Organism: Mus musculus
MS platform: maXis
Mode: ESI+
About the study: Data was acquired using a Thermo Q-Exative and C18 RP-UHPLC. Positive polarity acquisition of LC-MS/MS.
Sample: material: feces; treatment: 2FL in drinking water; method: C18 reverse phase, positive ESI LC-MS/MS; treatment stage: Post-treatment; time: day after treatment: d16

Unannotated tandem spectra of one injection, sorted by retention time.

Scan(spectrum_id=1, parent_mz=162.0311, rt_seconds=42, data={87.0450: 74, 89.0378: 236, 90.0473: 195, 91.0531: 78, 98.9914: 66, 103.0526: 72, 116.0496: 615, 117.0565: 935, 118.9421: 60, 119.0381: 60, 120.0286: 88, 127.0455: 73, 128.0483: 999, 128.9527: 65, 133.1262: 81, 144.0453: 274, 145.0520: 530, 146.0597: 205})

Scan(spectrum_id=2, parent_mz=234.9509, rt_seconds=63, data={98.9729: 151, 114.9543: 156, 119.0831: 134, 120.0832: 178, 132.9038: 164, 134.9006: 149, 135.0310: 254, 137.1053: 167, 149.9081: 185, 168.9737: 153, 189.0718: 145, 191.0794: 196, 198.9309: 618, 211.9237: 140, 212.9682: 134, 215.0883: 134, 216.9418: 158, 234.9531: 999})

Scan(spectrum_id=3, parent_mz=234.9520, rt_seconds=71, data={79.0665: 154, 81.9633: 156, 84.9580: 118, 86.0057: 134, 106.0331: 132, 120.0818: 244, 146.0435: 119, 150.0460: 123, 163.0265: 156, 163.0915: 134, 168.9710: 198, 174.0555: 136, 174.9890: 219, 180.1240: 119, 192.1023: 121, 198.9303: 367, 216.9415: 272, 234.9513: 999})

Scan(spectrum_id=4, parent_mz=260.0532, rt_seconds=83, data={66.0102: 149, 84.0844: 187, 97.0291: 166, 105.0732: 138, 110.0730: 205, 110.9779: 147, 115.0545: 241, 120.0831: 147, 121.9683: 155, 126.0347: 153, 132.0252: 164, 132.0960: 147, 170.0598: 999, 175.0878: 173, 198.9316: 158, 216.9416: 247, 234.9514: 605, 248.9437: 205})

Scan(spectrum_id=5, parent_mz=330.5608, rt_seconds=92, data={107.0494: 81, 144.0431: 84, 157.0140: 86, 162.0550: 999, 163.0602: 115, 164.0694: 165, 200.0021: 190, 202.0181: 158, 208.0619: 188, 218.0140: 242, 220.0290: 89, 236.0229: 245, 238.0392: 190, 246.0064: 302, 247.0104: 75, 254.0332: 118, 264.0181: 382, 282.0277: 373})

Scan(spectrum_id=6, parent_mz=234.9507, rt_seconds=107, data={79.0524: 140, 95.0654: 155, 97.9479: 127, 110.0729: 242, 150.9703: 129, 151.0729: 138, 163.1280: 148, 176.9339: 148, 177.1032: 127, 186.9374: 138, 191.9390: 122, 197.9368: 125, 198.9289: 173, 199.9331: 148, 215.0872: 164, 216.9416: 178, 218.1075: 185, 234.9515: 999})

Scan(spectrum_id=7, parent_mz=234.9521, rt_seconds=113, data={76.9490: 103, 104.0568: 123, 122.0730: 188, 146.0621: 171, 150.0314: 107, 150.9117: 122, 165.1069: 123, 168.9243: 132, 170.9442: 107, 176.0770: 100, 183.9093: 200, 198.9330: 317, 199.9136: 102, 201.9481: 102, 216.9412: 309, 218.9355: 102, 220.8938: 99, 234.9510: 999})

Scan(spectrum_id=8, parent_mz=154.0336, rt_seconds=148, data={89.0358: 40, 89.0877: 37, 90.0516: 45, 91.0517: 41, 97.0311: 44, 97.8573: 37, 116.0481: 64, 116.9321: 39, 117.0606: 93, 121.0609: 37, 128.0487: 999, 129.0489: 41, 130.0158: 47, 130.0685: 160, 131.0673: 45, 133.9876: 55, 145.0517: 77, 146.0600: 316})

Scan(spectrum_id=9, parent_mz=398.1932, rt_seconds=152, data={103.0571: 127, 107.0514: 116, 110.0736: 143, 143.1217: 122, 159.0793: 185, 178.0859: 118, 186.0388: 138, 187.1140: 145, 226.0377: 151, 229.1116: 150, 259.0998: 138, 334.1753: 356, 335.1190: 118, 352.1871: 999, 353.1810: 244, 378.2593: 125, 380.1849: 117, 398.1895: 597})

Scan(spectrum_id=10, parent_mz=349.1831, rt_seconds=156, data={84.0425: 247, 116.0738: 191, 120.0800: 144, 136.0637: 149, 138.0556: 175, 152.0762: 132, 162.0583: 132, 163.1255: 214, 167.1027: 139, 168.1168: 186, 187.0652: 156, 188.1053: 146, 249.1130: 184, 284.0213: 156, 291.1200: 188, 302.0266: 196, 333.1301: 163, 349.1833: 999})

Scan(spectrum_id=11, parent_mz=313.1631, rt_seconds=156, data={105.0345: 202, 108.0435: 253, 110.0652: 192, 110.9758: 209, 136.0381: 999, 141.0674: 188, 149.9851: 171, 157.0738: 179, 176.0592: 350, 192.1058: 209, 213.0812: 280, 255.0850: 175, 276.9047: 402, 294.9217: 200, 295.0917: 202, 296.9224: 181, 311.1535: 171, 313.1649: 198})

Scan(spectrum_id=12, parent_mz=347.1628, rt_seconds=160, data={86.0997: 169, 120.0804: 126, 122.0977: 112, 130.0833: 153, 146.0610: 131, 147.0607: 112, 151.0459: 110, 159.0851: 182, 187.1056: 169, 204.1751: 999, 205.1776: 238, 214.0776: 120, 222.1848: 156, 264.1676: 107, 267.2088: 323, 281.1075: 139, 286.1794: 173, 303.1081: 138})

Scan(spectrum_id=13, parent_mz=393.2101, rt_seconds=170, data={86.0940: 85, 112.1137: 90, 120.0823: 162, 129.1017: 136, 130.0622: 124, 136.0786: 102, 147.0463: 91, 169.1323: 96, 179.1154: 102, 196.0478: 90, 207.0115: 96, 241.0341: 87, 259.0900: 97, 267.0919: 82, 268.0949: 125, 269.1118: 96, 391.2055: 83, 393.2102: 999})

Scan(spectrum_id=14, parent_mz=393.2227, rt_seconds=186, data={86.0975: 511, 107.0468: 213, 110.0683: 210, 114.0907: 583, 120.0776: 263, 128.1080: 999, 136.0751: 660, 149.0711: 184, 175.0728: 277, 178.0876: 184, 187.0761: 179, 198.0572: 193, 202.0725: 187, 216.1205: 254, 235.1405: 184, 269.1231: 256, 273.1799: 671, 311.1929: 186})

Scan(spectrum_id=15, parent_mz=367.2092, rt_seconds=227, data={125.0981: 220, 143.0883: 182, 145.1006: 431, 155.0856: 156, 157.0988: 166, 159.1185: 174, 177.0927: 265, 181.0887: 172, 185.1317: 187, 192.1009: 149, 197.0960: 174, 229.0757: 179, 243.1075: 161, 260.9219: 149, 265.2005: 174, 267.0482: 157, 285.1914: 157, 367.2085: 999})

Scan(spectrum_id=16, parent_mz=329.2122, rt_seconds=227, data={107.0459: 399, 119.0868: 354, 139.1107: 322, 211.0884: 421, 212.0782: 402, 221.1010: 463, 225.0925: 798, 239.1046: 358, 249.0888: 383, 257.1068: 514, 267.1010: 842, 271.0976: 431, 277.0853: 562, 288.1702: 319, 295.0989: 575, 296.0942: 367, 309.2162: 373, 314.1506: 999})

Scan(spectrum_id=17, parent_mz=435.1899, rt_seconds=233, data={98.0581: 40, 116.0698: 35, 153.0882: 39, 166.0867: 66, 193.0990: 39, 194.1254: 38, 206.1188: 42, 241.0746: 36, 257.1105: 42, 257.1832: 44, 295.1269: 46, 304.7529: 38, 347.1422: 40, 355.1925: 39, 361.1846: 100, 362.1829: 58, 433.2682: 36, 435.1889: 999})

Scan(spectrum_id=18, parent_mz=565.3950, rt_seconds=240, data={110.0701: 88, 112.0885: 54, 158.0905: 104, 160.1005: 50, 175.1208: 159, 176.1185: 77, 192.0994: 50, 209.1157: 52, 275.1691: 56, 277.1510: 51, 355.2224: 51, 377.1335: 62, 451.1688: 57, 484.2986: 91, 494.3438: 54, 512.3571: 55, 563.3600: 82, 565.3936: 999})

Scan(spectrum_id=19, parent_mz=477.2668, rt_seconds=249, data={211.0644: 69, 229.0779: 91, 230.0764: 68, 247.0859: 166, 248.0894: 59, 333.1757: 109, 334.1750: 61, 351.1789: 199, 352.1886: 72, 369.1945: 132, 370.1990: 63, 388.2085: 59, 405.2452: 972, 406.2504: 194, 407.2514: 59, 433.1553: 87, 451.1620: 74, 477.2678: 999})

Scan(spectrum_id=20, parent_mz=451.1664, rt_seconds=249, data={107.0468: 287, 130.0680: 300, 156.0737: 320, 211.0675: 329, 217.0839: 270, 229.0731: 442, 247.0878: 320, 288.1959: 313, 318.1066: 292, 351.1833: 716, 369.0659: 999, 369.1960: 488, 370.0632: 272, 387.0758: 524, 388.0781: 370, 433.1589: 568, 448.2233: 346, 451.1677: 279})

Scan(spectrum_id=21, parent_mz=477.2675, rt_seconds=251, data={116.0704: 53, 137.0575: 49, 151.1151: 47, 175.1158: 54, 211.1479: 46, 235.1011: 59, 271.1218: 62, 333.1736: 60, 351.1831: 126, 352.1875: 58, 353.1799: 44, 369.1971: 52, 370.1957: 52, 405.2461: 829, 406.2479: 215, 451.1628: 45, 475.2724: 57, 477.2667: 999})

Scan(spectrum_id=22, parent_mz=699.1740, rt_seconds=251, data={116.0690: 52, 137.0525: 26, 177.0523: 30, 186.0753: 28, 263.1542: 27, 281.1286: 29, 295.1609: 25, 351.0511: 31, 353.1002: 26, 369.0643: 999, 370.0674: 243, 371.0674: 49, 371.2413: 30, 387.0748: 656, 388.0801: 182, 389.0813: 54, 405.0846: 29, 697.3510: 40})

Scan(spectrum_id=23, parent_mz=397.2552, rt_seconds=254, data={107.0846: 114, 130.0644: 97, 145.0988: 104, 173.0945: 102, 180.0997: 103, 193.1198: 117, 200.0824: 89, 227.1811: 98, 228.1620: 90, 229.1582: 86, 235.1665: 87, 243.1770: 94, 267.1215: 140, 341.2304: 98, 377.2376: 88, 381.2001: 88, 395.2416: 245, 397.2551: 999})

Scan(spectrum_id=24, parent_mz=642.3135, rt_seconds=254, data={110.0709: 31, 116.0695: 23, 145.0997: 26, 192.0989: 25, 214.0800: 26, 263.1366: 24, 275.1764: 29, 283.1630: 24, 297.1223: 24, 336.2472: 35, 337.1164: 28, 369.2251: 27, 465.1381: 23, 473.1811: 27, 479.2301: 25, 481.2153: 22, 507.2526: 23, 642.3137: 999})

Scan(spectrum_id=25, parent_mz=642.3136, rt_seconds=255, data={84.0826: 86, 162.1672: 87, 166.0867: 100, 204.0648: 103, 210.1174: 95, 215.1478: 143, 231.1080: 110, 285.0810: 82, 303.1643: 101, 373.2078: 90, 399.2034: 97, 406.1284: 99, 407.1333: 82, 499.2371: 102, 547.3837: 212, 548.4001: 168, 565.3927: 128, 642.3159: 999})

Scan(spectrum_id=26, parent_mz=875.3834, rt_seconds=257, data={148.0798: 58, 156.0761: 59, 177.0570: 86, 263.1369: 63, 291.1273: 91, 315.1396: 57, 353.0997: 73, 387.2205: 64, 447.2670: 63, 449.1870: 107, 455.1927: 73, 496.7048: 58, 547.1426: 70, 621.2947: 78, 752.2478: 73, 860.3268: 69, 873.3601: 165, 875.3781: 999})

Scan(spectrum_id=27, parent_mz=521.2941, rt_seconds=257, data={93.0755: 129, 98.0953: 159, 116.0731: 186, 149.0928: 141, 153.0924: 136, 159.1158: 141, 189.0918: 142, 207.1205: 138, 234.1093: 141, 243.1296: 237, 322.1373: 167, 322.1641: 141, 392.1721: 136, 449.2697: 599, 457.3073: 155, 463.2783: 203, 519.3270: 419, 521.2953: 999})

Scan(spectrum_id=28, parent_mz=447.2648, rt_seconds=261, data={114.0885: 39, 132.1007: 67, 136.0619: 49, 137.0475: 75, 140.1110: 65, 160.0971: 62, 213.1653: 46, 251.1266: 73, 253.1974: 53, 293.2063: 55, 314.9850: 39, 351.1828: 39, 375.2361: 993, 375.2936: 42, 376.2391: 268, 402.2765: 39, 445.2542: 56, 447.2588: 999})

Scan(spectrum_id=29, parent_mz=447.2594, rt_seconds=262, data={97.0980: 29, 120.0794: 41, 124.0736: 33, 136.0614: 47, 137.0473: 41, 149.0951: 27, 149.1326: 28, 151.1112: 31, 156.0760: 27, 161.0933: 27, 180.1430: 30, 241.0742: 29, 253.1947: 29, 351.1811: 39, 375.2362: 999, 376.2387: 171, 445.2607: 48, 447.2584: 797})

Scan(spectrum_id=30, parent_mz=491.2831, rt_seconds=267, data={147.1171: 42, 183.1127: 28, 191.1053: 30, 211.0676: 38, 247.0848: 39, 333.1759: 46, 349.1647: 32, 351.1833: 92, 352.1878: 30, 369.1918: 90, 371.2143: 34, 388.2133: 30, 407.2609: 32, 419.2607: 802, 420.2645: 250, 421.2735: 65, 447.2641: 32, 491.2817: 999})

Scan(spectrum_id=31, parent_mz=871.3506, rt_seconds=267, data={131.0516: 103, 137.0563: 192, 141.1027: 111, 152.0616: 117, 177.0547: 268, 205.0859: 157, 263.1347: 118, 304.1803: 104, 427.1908: 104, 436.2240: 104, 437.1591: 120, 465.1975: 111, 468.1708: 124, 470.7105: 120, 523.1617: 133, 675.8432: 107, 711.6708: 107, 871.3526: 999})

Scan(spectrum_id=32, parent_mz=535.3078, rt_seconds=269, data={148.0363: 46, 177.0548: 68, 181.1186: 46, 220.0789: 42, 282.0645: 44, 411.2107: 65, 429.2292: 49, 447.2401: 120, 448.2432: 64, 461.3374: 66, 463.2878: 999, 464.2914: 116, 465.2516: 52, 465.2921: 60, 479.3446: 70, 483.2636: 80, 533.3456: 220, 535.3092: 992})

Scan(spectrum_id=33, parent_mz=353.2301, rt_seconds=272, data={81.0695: 87, 119.0850: 75, 131.0854: 99, 135.1169: 80, 147.0832: 93, 150.0923: 78, 151.0709: 72, 157.1018: 86, 171.0369: 69, 175.1431: 72, 189.1646: 92, 217.0198: 78, 223.0293: 74, 225.1120: 66, 248.1226: 86, 267.0555: 66, 351.2112: 146, 353.2298: 999})

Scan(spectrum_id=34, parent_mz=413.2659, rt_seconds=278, data={95.0840: 236, 116.0717: 187, 145.1005: 112, 147.0440: 136, 147.1139: 140, 149.1317: 124, 151.1133: 151, 163.1153: 140, 175.1482: 129, 185.1302: 127, 242.1156: 132, 304.8957: 138, 351.1723: 140, 355.2626: 146, 384.2019: 132, 395.2889: 129, 411.2343: 200, 413.2674: 999})

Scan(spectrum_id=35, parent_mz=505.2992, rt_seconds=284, data={116.0690: 36, 133.0986: 45, 147.1122: 30, 154.0976: 46, 160.1232: 31, 177.0212: 35, 199.1513: 35, 210.1432: 33, 271.1100: 37, 351.1362: 29, 355.2675: 49, 433.2776: 772, 434.2802: 242, 435.2776: 84, 501.1815: 37, 503.2924: 44, 503.3287: 68, 505.2989: 999})

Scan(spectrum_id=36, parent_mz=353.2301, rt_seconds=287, data={94.0731: 203, 95.0840: 230, 105.0694: 484, 119.0843: 253, 133.1035: 264, 135.1150: 280, 145.1008: 367, 149.0980: 223, 159.1161: 426, 173.1345: 217, 181.1202: 205, 185.1302: 235, 187.1190: 228, 199.1488: 440, 217.1250: 210, 227.1826: 260, 351.2146: 248, 353.2283: 999})

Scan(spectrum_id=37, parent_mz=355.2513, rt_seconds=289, data={95.0854: 654, 107.0860: 454, 129.0677: 439, 133.1001: 423, 135.1147: 541, 145.1002: 901, 147.1151: 823, 157.1024: 396, 159.1153: 756, 161.1274: 392, 163.1100: 376, 173.1325: 658, 193.1205: 458, 199.1496: 470, 213.1629: 885, 215.0821: 446, 285.0518: 427, 353.2259: 999})

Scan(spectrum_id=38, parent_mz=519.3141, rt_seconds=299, data={197.1054: 19, 215.1196: 21, 447.2932: 732, 448.2964: 182, 449.2993: 32, 519.3134: 999})

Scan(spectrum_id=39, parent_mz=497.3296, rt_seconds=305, data={107.0825: 180, 131.0722: 136, 149.0973: 190, 159.1159: 164, 189.1300: 127, 317.1729: 135, 329.1367: 174, 331.1384: 225, 332.1416: 168, 333.1510: 999, 334.1539: 189, 335.1886: 164, 351.1621: 655, 352.1636: 176, 353.2020: 319, 435.2863: 124, 453.2568: 133, 466.2563: 152})

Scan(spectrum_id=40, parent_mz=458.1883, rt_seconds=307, data={93.0712: 69, 109.0997: 61, 125.0935: 55, 149.0957: 83, 155.1080: 61, 169.1082: 57, 173.0997: 65, 253.1266: 49, 317.1792: 258, 318.1827: 82, 319.2116: 53, 333.1511: 102, 334.1599: 49, 335.1894: 999, 336.1940: 299, 353.1979: 495, 354.2047: 126, 355.2038: 54})

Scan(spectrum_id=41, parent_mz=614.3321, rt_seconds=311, data={95.0857: 34, 162.0549: 999, 163.0575: 249, 164.0320: 39, 187.1468: 42, 188.0331: 50, 199.1498: 44, 206.0439: 268, 224.0565: 79, 234.1492: 36, 237.1600: 55, 301.1474: 38, 307.2360: 50, 335.2371: 50, 337.2484: 35, 353.2422: 66, 355.2624: 38, 571.2436: 34})

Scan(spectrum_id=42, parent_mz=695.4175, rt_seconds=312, data={149.1346: 180, 177.0609: 112, 263.1556: 125, 301.2095: 160, 307.2191: 104, 333.1478: 108, 335.1926: 90, 336.1968: 98, 353.2013: 111, 353.2339: 109, 363.2988: 146, 369.2189: 105, 381.3136: 184, 385.1636: 108, 623.3923: 252, 624.3966: 124, 693.4009: 120, 695.4179: 999})

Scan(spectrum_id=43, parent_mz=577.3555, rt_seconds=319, data={116.0701: 18, 120.0805: 20, 142.9376: 19, 158.1006: 12, 169.1327: 13, 176.1074: 34, 188.1437: 24, 203.1189: 13, 245.1655: 19, 263.1374: 23, 289.1908: 99, 317.1862: 37, 447.2881: 13, 455.3074: 12, 505.3349: 469, 506.3381: 149, 507.3412: 26, 577.3555: 999})

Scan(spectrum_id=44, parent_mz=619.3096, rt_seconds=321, data={162.0575: 166, 230.0424: 575, 265.9454: 175, 331.9506: 174, 393.9695: 183, 413.9635: 166, 414.9578: 175, 415.9739: 354, 475.9948: 175, 477.9900: 246, 483.2749: 214, 538.0121: 171, 540.0089: 785, 549.3598: 999, 550.3678: 264, 553.2633: 180, 558.0150: 317, 619.3098: 782})

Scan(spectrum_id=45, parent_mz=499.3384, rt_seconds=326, data={81.0712: 50, 121.1047: 38, 149.0971: 34, 161.1377: 44, 163.1468: 38, 209.1114: 40, 210.1207: 35, 294.1166: 35, 296.2273: 32, 313.2154: 34, 338.2363: 33, 397.2716: 42, 413.2638: 44, 433.2785: 39, 451.2318: 45, 483.3124: 42, 497.3228: 219, 499.3383: 999})

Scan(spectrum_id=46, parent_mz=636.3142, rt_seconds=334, data={246.0376: 999, 247.0406: 139, 255.0626: 32, 266.1173: 35, 293.2105: 32, 349.2277: 40, 413.2650: 97, 414.2692: 33, 431.2726: 34, 446.3328: 36, 459.3037: 33, 462.3219: 371, 463.3233: 109, 465.3262: 42, 563.3772: 100, 564.3755: 35, 634.3348: 34, 636.3142: 438})

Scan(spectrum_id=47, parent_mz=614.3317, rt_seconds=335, data={131.0687: 44, 133.0989: 48, 162.0541: 999, 163.0563: 79, 206.0441: 256, 207.0447: 49, 224.0549: 120, 247.1673: 49, 256.1812: 51, 273.1859: 51, 305.1692: 47, 335.1017: 57, 353.2046: 50, 355.2625: 268, 356.2632: 116, 445.2971: 47, 517.2802: 49, 612.3918: 48})

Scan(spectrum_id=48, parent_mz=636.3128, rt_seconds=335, data={119.0839: 84, 151.1095: 81, 246.0363: 999, 247.0395: 72, 293.2002: 74, 306.2014: 72, 309.2528: 87, 367.1767: 80, 387.2917: 87, 413.2664: 141, 447.2324: 76, 462.3216: 345, 463.3272: 133, 563.3730: 512, 564.3753: 159, 634.3774: 73, 634.4141: 75, 636.3119: 506})

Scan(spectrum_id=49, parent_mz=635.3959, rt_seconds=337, data={246.0379: 856, 247.0397: 105, 337.2353: 45, 338.2405: 21, 353.1997: 28, 371.2099: 18, 413.2666: 107, 563.3746: 282, 564.3801: 84, 635.3976: 999})

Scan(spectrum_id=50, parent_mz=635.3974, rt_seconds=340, data={246.0371: 69, 247.0394: 14, 337.2307: 7, 357.2743: 8, 371.2096: 7, 413.2674: 12, 462.3157: 7, 563.3768: 321, 564.3790: 106, 565.3840: 18, 635.3972: 999})

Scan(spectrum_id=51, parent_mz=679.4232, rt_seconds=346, data={117.0569: 35, 145.1020: 40, 187.0870: 32, 246.0913: 31, 318.1503: 31, 336.1485: 30, 367.2132: 51, 387.2140: 36, 397.2491: 50, 444.7816: 31, 447.2567: 31, 529.7393: 33, 603.3824: 32, 607.4150: 41, 608.2985: 31, 660.4418: 36, 677.4297: 59, 679.4220: 999})

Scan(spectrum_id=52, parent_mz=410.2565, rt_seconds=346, data={93.0717: 450, 105.0691: 369, 119.0844: 394, 147.1145: 597, 149.1279: 380, 157.0987: 413, 163.1494: 376, 173.1317: 442, 185.1316: 420, 213.1647: 601, 252.1860: 490, 269.1973: 420, 309.2599: 523, 351.1613: 428, 355.2651: 999, 357.2736: 590, 378.3384: 490, 395.2946: 520})

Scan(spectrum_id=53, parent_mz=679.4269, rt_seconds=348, data={176.2074: 67, 197.0428: 77, 247.0901: 70, 287.1623: 99, 294.1234: 67, 331.1771: 73, 355.2700: 74, 367.2835: 74, 413.2552: 69, 420.2792: 67, 439.1769: 64, 439.8229: 66, 450.2484: 66, 503.2999: 97, 545.2938: 68, 607.4001: 68, 677.4238: 69, 679.4211: 999})

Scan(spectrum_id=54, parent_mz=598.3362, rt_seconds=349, data={128.0480: 30, 146.0599: 999, 147.0626: 120, 159.1147: 44, 161.1310: 28, 190.0497: 216, 191.0513: 25, 193.1228: 25, 208.0602: 83, 213.1633: 25, 227.1414: 38, 245.1511: 32, 261.1835: 22, 337.2497: 37, 338.2519: 22, 355.2611: 396, 356.2655: 120, 373.2742: 26})

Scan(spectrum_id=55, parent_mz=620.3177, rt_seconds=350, data={230.0426: 999, 231.0451: 139, 232.0517: 28, 289.9484: 28, 351.9604: 21, 356.2611: 28, 393.9717: 23, 413.2640: 115, 414.2666: 46, 415.9714: 29, 437.1953: 22, 455.9864: 34, 456.0342: 22, 477.9895: 50, 540.0038: 135, 541.0049: 23, 558.0164: 42, 620.3163: 299})

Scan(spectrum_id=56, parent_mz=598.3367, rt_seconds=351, data={135.1171: 51, 146.0595: 999, 147.0631: 129, 148.0648: 47, 162.0540: 305, 190.0498: 411, 191.0543: 49, 208.0596: 196, 209.0621: 58, 209.1316: 67, 213.1639: 46, 215.1788: 43, 227.1769: 44, 247.1691: 61, 259.1724: 44, 337.2531: 78, 355.2626: 554, 356.2647: 246})

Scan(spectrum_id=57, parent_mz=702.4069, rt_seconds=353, data={116.0709: 48, 174.0910: 29, 227.1758: 39, 259.1138: 35, 271.1391: 56, 287.1755: 160, 288.1770: 35, 297.1591: 52, 299.1385: 33, 315.1737: 31, 333.1805: 999, 334.1843: 189, 402.2369: 37, 430.2306: 35, 446.2644: 89, 474.2593: 130, 559.3414: 40, 587.3459: 56})

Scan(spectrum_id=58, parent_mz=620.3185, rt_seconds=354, data={211.1499: 22, 230.0427: 999, 231.0471: 143, 232.0479: 22, 289.9441: 29, 331.9536: 35, 351.9587: 32, 393.9693: 26, 413.2661: 168, 413.9803: 21, 414.2669: 56, 455.9883: 26, 475.9941: 56, 477.9855: 83, 540.0055: 159, 541.0098: 27, 558.0176: 61, 620.3181: 421})

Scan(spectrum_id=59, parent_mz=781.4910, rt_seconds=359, data={109.0921: 46, 149.1027: 47, 175.0891: 44, 271.2038: 56, 355.2659: 66, 357.2790: 53, 362.2661: 58, 363.2744: 66, 369.1939: 47, 374.2762: 53, 437.1899: 49, 453.2191: 58, 490.2844: 54, 498.3303: 51, 583.1934: 51, 589.6539: 46, 709.4763: 56, 781.4940: 999})

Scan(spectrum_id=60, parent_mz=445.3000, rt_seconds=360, data={95.0809: 111, 107.0859: 274, 119.0842: 108, 153.0993: 162, 157.0983: 92, 161.1314: 119, 174.1321: 172, 175.1129: 159, 175.1499: 96, 191.1062: 170, 202.1686: 106, 263.0133: 117, 332.1875: 110, 397.1937: 131, 409.3157: 139, 410.7511: 132, 443.2756: 145, 445.3007: 999})

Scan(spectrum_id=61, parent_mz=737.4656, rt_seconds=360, data={121.1113: 107, 140.0775: 70, 159.1092: 63, 269.1322: 62, 283.0964: 98, 320.1427: 60, 345.1989: 65, 367.1625: 82, 401.1003: 74, 415.2756: 74, 425.2479: 59, 426.2630: 71, 470.3616: 65, 506.8092: 60, 563.3271: 62, 636.2743: 68, 665.4434: 119, 737.4663: 999})

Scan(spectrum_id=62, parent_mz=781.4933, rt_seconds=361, data={163.1120: 27, 175.1472: 40, 181.1216: 25, 189.1599: 74, 195.1375: 34, 203.1785: 32, 229.1909: 39, 247.1675: 51, 321.2599: 25, 335.2177: 46, 339.2695: 77, 355.2627: 29, 357.2791: 999, 358.2803: 77, 369.2779: 26, 373.2679: 29, 375.2874: 61, 781.4924: 281})

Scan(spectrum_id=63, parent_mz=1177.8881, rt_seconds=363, data={339.2692: 74, 357.2817: 999, 358.2834: 381, 359.2855: 39, 375.2906: 212, 376.2935: 50, 767.5828: 25, 785.5938: 135, 786.5962: 63})

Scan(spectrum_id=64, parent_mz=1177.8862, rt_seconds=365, data={321.2570: 22, 339.2685: 69, 340.2722: 23, 357.2796: 999, 358.2829: 259, 359.2834: 36, 375.2903: 182, 376.2928: 71, 393.3014: 22, 785.5958: 109, 786.5925: 51, 787.6017: 25})

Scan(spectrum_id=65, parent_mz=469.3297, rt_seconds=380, data={137.1355: 105, 159.1151: 172, 177.1707: 121, 254.0413: 120, 295.1406: 110, 313.2066: 141, 333.9288: 116, 369.2052: 105, 391.1830: 163, 395.8541: 106, 405.3035: 121, 409.1937: 235, 432.2473: 120, 451.2741: 105, 451.3150: 144, 465.2534: 137, 467.3084: 145, 469.3267: 999})

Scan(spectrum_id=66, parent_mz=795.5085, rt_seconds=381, data={107.0859: 100, 166.0877: 55, 241.1978: 45, 262.2657: 49, 288.2380: 48, 301.1546: 105, 351.1611: 52, 371.3023: 86, 407.3240: 66, 423.1737: 47, 428.2146: 48, 428.6960: 45, 440.9285: 48, 609.8077: 45, 626.2698: 68, 633.0637: 65, 667.9387: 46, 795.5080: 999})

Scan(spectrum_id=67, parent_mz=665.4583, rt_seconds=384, data={151.1097: 148, 204.0839: 194, 260.1487: 146, 275.2008: 150, 351.2103: 221, 377.7109: 148, 413.9784: 150, 414.2616: 171, 454.2567: 148, 466.0860: 148, 502.4375: 165, 506.4067: 173, 509.3904: 152, 544.8210: 161, 577.3732: 400, 577.8826: 231, 663.4436: 619, 665.4539: 999})

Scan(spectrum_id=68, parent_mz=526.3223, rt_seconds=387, data={121.0632: 78, 135.1211: 77, 155.1092: 77, 209.0983: 71, 269.0440: 74, 301.9897: 97, 310.9088: 72, 341.4064: 71, 408.8664: 78, 418.0450: 72, 467.2679: 86, 478.9716: 71, 479.3098: 79, 490.3097: 571, 490.8113: 171, 491.3115: 97, 524.3251: 90, 526.3200: 999})

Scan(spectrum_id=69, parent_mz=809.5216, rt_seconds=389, data={126.0235: 12, 131.0685: 20, 145.0978: 12, 241.1978: 11, 263.2421: 11, 353.2006: 15, 406.1122: 16, 497.3565: 15, 573.4738: 12, 588.8141: 11, 661.6138: 11, 684.3402: 12, 703.8015: 12, 737.5007: 66, 738.5124: 28, 739.5082: 15, 771.4177: 11, 809.5214: 999})

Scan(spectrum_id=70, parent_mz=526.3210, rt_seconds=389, data={121.0675: 70, 133.1047: 98, 182.0662: 71, 223.1360: 77, 273.0992: 84, 319.0124: 74, 323.1873: 68, 329.1940: 77, 362.2652: 68, 390.8625: 101, 405.1553: 77, 437.2585: 71, 490.3138: 236, 490.8124: 210, 491.3127: 152, 516.2913: 75, 523.2436: 94, 526.3201: 999})

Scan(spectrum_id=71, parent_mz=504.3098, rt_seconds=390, data={105.0691: 265, 131.0717: 238, 135.1153: 256, 147.0825: 196, 168.0884: 176, 172.0713: 377, 197.1265: 194, 201.1258: 205, 261.1080: 225, 282.0747: 183, 295.8614: 170, 320.1176: 176, 324.8630: 256, 468.3033: 381, 469.8096: 271, 501.3473: 223, 502.3562: 417, 504.3084: 999})

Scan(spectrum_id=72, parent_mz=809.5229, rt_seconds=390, data={131.0690: 11, 151.0508: 8, 165.1298: 9, 197.1321: 7, 297.1415: 7, 395.0633: 8, 448.2006: 7, 502.3745: 7, 510.3594: 7, 566.9324: 7, 706.5306: 7, 720.0160: 7, 737.4999: 72, 738.5041: 30, 739.4909: 12, 768.5381: 8, 807.4769: 8, 809.5236: 999})

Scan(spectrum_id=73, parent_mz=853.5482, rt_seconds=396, data={87.9823: 37, 271.2462: 43, 352.8806: 40, 353.1907: 49, 354.2001: 39, 357.6994: 40, 366.2356: 40, 389.2085: 43, 392.3496: 45, 409.8064: 44, 416.2706: 38, 530.9982: 41, 532.2816: 38, 672.8132: 39, 679.4504: 44, 850.4918: 38, 851.5295: 44, 853.5461: 999})

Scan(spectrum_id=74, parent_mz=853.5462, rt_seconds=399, data={229.1267: 117, 289.1230: 104, 311.1864: 124, 327.1907: 124, 329.2012: 201, 330.1945: 138, 345.1902: 145, 347.2061: 135, 380.2765: 104, 413.3110: 132, 427.2805: 201, 444.2576: 106, 500.7363: 121, 504.5916: 107, 514.2698: 107, 583.4285: 108, 625.8171: 135, 853.5485: 999})
